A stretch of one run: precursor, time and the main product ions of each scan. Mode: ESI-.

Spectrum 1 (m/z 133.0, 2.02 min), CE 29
• peak(115.0, 7)
• peak(132.9, 999)

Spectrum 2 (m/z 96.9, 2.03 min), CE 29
• peak(52.6, 26)
• peak(96.7, 999)

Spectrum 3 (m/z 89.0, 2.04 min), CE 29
• peak(87.9, 269)
• peak(88.7, 999)

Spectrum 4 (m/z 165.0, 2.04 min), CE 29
• peak(59.8, 24)
• peak(72.8, 37)
• peak(73.8, 75)
• peak(74.7, 97)
• peak(75.8, 65)
• peak(83.8, 39)
• peak(86.8, 51)
• peak(90.9, 32)
• peak(92.9, 50)
• peak(99.9, 27)
• peak(100.8, 51)
• peak(101.8, 230)
• peak(102.9, 48)
• peak(103.8, 32)
• peak(105.9, 27)
• peak(117.8, 39)
• peak(118.9, 26)
• peak(120.8, 158)
• peak(132.9, 108)
• peak(135.2, 47)
• peak(136.0, 81)
• peak(137.0, 425)
• peak(146.8, 999)
• peak(147.9, 79)
• peak(148.9, 350)
• peak(149.8, 48)
• peak(151.0, 73)
• peak(164.9, 171)

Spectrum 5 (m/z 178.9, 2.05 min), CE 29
• peak(86.7, 72)
• peak(88.7, 195)
• peak(100.9, 37)
• peak(106.4, 36)
• peak(112.7, 34)
• peak(118.8, 186)
• peak(125.0, 31)
• peak(130.8, 59)
• peak(132.3, 31)
• peak(133.2, 45)
• peak(134.2, 155)
• peak(134.8, 999)
• peak(135.9, 41)
• peak(140.8, 32)
• peak(142.9, 297)
• peak(148.3, 31)
• peak(149.0, 58)
• peak(150.0, 41)
• peak(158.8, 47)
• peak(160.8, 813)
• peak(179.0, 40)

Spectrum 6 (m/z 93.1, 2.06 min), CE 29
• peak(91.7, 71)
• peak(92.8, 999)

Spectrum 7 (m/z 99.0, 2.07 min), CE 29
• peak(54.6, 33)
• peak(98.7, 999)

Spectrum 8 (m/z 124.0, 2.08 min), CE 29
• peak(61.6, 999)
• peak(79.6, 737)
• peak(103.8, 26)
• peak(104.8, 42)
• peak(123.8, 129)

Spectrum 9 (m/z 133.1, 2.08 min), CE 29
• peak(114.9, 7)
• peak(132.9, 999)

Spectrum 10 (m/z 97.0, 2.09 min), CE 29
• peak(52.7, 20)
• peak(96.6, 999)

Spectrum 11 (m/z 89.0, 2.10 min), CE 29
• peak(74.9, 5)
• peak(88.8, 999)

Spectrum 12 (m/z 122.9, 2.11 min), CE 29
• peak(58.8, 28)
• peak(59.8, 38)
• peak(61.8, 21)
• peak(77.7, 64)
• peak(103.9, 44)
• peak(104.9, 76)
• peak(122.8, 999)

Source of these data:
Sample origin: Nicotiana tabacum
Run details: material: leaf; method: LC-MS negative ion mode, Thermo LTQ; strain: White Burley
Data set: M-CMV infected Nicotiana tabacum
Repository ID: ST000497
